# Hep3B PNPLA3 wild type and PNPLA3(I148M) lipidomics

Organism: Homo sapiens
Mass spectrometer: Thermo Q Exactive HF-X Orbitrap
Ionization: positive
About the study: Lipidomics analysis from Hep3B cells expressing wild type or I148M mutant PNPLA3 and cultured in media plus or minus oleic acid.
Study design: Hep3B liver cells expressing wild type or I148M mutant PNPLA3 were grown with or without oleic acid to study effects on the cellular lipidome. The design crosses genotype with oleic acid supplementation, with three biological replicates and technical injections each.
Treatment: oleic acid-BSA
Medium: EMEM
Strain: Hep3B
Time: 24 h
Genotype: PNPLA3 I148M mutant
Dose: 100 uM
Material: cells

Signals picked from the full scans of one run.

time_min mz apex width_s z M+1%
11.40 1791.1489 7.3e6 4 1 88
11.40 836.6062 4.5e6 17 - -
11.40 770.5502 3.0e6 9 - -
11.40 341.3048 3.0e6 6 - -
11.40 778.5375 2.7e6 14 1 47
11.40 760.3750 1.9e6 11 - -
11.40 1536.0806 1.6e6 8 - -
11.42 909.5456 4.9e6 9 1 59
11.42 1774.1192 2.7e6 5 1 82
11.46 749.5332 3.9e6 10 1 60
11.46 1675.0964 2.5e6 6 1 140
11.46 1515.0648 2.1e6 5 - -
11.46 1679.1104 1.6e6 9 1 74
11.46 302.7897 1.2e6 24 - -
11.46 1671.1443 1.2e6 9 - -
11.46 771.5134 8.1e5 10 - -
11.48 1554.0712 6.4e6 6 1 91
11.48 1483.0565 3.5e6 6 - -
11.48 772.7768 1.9e6 11 - -
11.49 1542.1493 7.0e6 12 1 102
11.49 575.5029 6.6e6 12 1 35
11.49 1546.1033 2.1e6 8 1 92
11.49 913.5805 1.6e6 7 - -
11.49 850.5595 1.1e6 8 - -
11.50 1550.1179 7.5e6 10 1 88
11.50 1558.0851 3.6e6 6 1 78
11.50 600.4670 9.6e5 4 - -
11.52 1569.1680 4.0e6 11 1 51
11.52 1504.0573 1.8e6 13 1 80
11.54 651.5345 5.2e6 7 1 43
11.54 810.5263 2.8e6 10 1 50
11.54 785.5041 2.1e6 11 - -
11.54 1509.0765 1.9e6 14 - -
11.54 1580.0874 1.8e6 7 1 106
11.54 784.1889 1.0e6 10 - -
11.54 1585.0978 8.2e5 4 - -
11.54 731.5410 6.2e5 11 - -
11.55 1576.1407 2.7e6 4 1 89
11.55 790.5795 2.6e6 12 - -
11.55 738.5053 1.6e6 11 - -
11.55 1520.0888 1.1e6 9 - -
11.55 788.4997 1.0e6 9 - -
11.55 246.1009 8.5e5 4 - -
11.55 1522.0911 7.0e5 8 - -
11.55 1503.1078 6.8e5 5 - -
11.56 1568.1630 3.9e6 11 - -
11.56 784.5169 3.8e6 10 - -
11.56 791.0473 3.4e6 7 - -
11.56 1572.1177 2.1e6 8 1 77
11.56 792.0646 1.6e6 7 - -
11.56 1448.0593 1.2e6 8 - -
11.56 707.4897 1.0e6 6 - -
11.56 726.7940 8.4e5 14 - -
11.58 784.5002 4.3e6 13 - -
11.58 723.5101 4.1e6 15 1 56
11.58 778.1961 2.8e6 8 1 56
11.58 731.6051 2.8e6 11 - -
11.58 764.7166 2.0e6 8 - -
11.58 822.5402 1.9e6 13 1 58
11.58 1534.0994 1.5e6 10 1 72
11.59 880.5895 3.8e6 7 1 49
11.59 770.5701 3.8e6 13 - -
11.59 1501.1019 3.1e6 13 1 50
11.59 828.6222 1.8e6 11 - -
11.59 863.5627 1.6e6 8 - -
11.59 1476.0918 9.6e5 11 - -
11.59 302.7928 9.2e5 7 - -
11.59 784.4269 8.7e5 7 - -
11.59 739.5709 8.1e5 9 - -
11.59 1559.1133 7.3e5 11 - -
11.61 816.5906 3.4e6 13 - -
11.61 1600.0802 1.1e6 9 1 120
11.61 1459.0578 9.3e5 4 - -
11.62 1596.1185 1.1e6 12 1 103
11.62 1624.0802 1.1e6 6 1 90
11.64 775.5478 4.7e6 16 1 49
11.64 1527.1202 3.1e6 10 1 55
11.64 1530.0694 2.2e6 18 1 78
11.64 797.5300 1.7e6 11 1 55
11.64 771.5724 1.3e6 13 - -
11.64 1579.0768 1.1e6 11 - -
11.64 762.4869 8.1e5 8 - -
11.65 764.5244 4.7e6 7 1 44
11.65 214.3671 1.7e6 9 - -
11.65 339.2892 9.2e5 16 - -
11.65 829.6259 8.6e5 9 - -
11.65 748.4929 7.7e5 7 - -
11.65 703.5410 6.7e5 10 - -
11.67 1484.0672 4.6e6 5 1 72
11.67 656.5240 2.9e6 7 1 33
11.67 834.5285 2.5e6 9 1 57
11.67 817.5933 2.0e6 12 - -
11.67 846.6004 1.3e6 14 1 63
11.67 564.5348 9.2e5 4 - -
11.67 688.5201 8.2e5 51 - -
11.68 820.5849 5.5e6 11 1 53
11.70 227.0702 1.0e6 18 - -
11.70 684.6112 8.1e5 11 - -
11.70 736.6585 7.4e5 4 - -
11.71 728.5222 1.4e6 8 - -
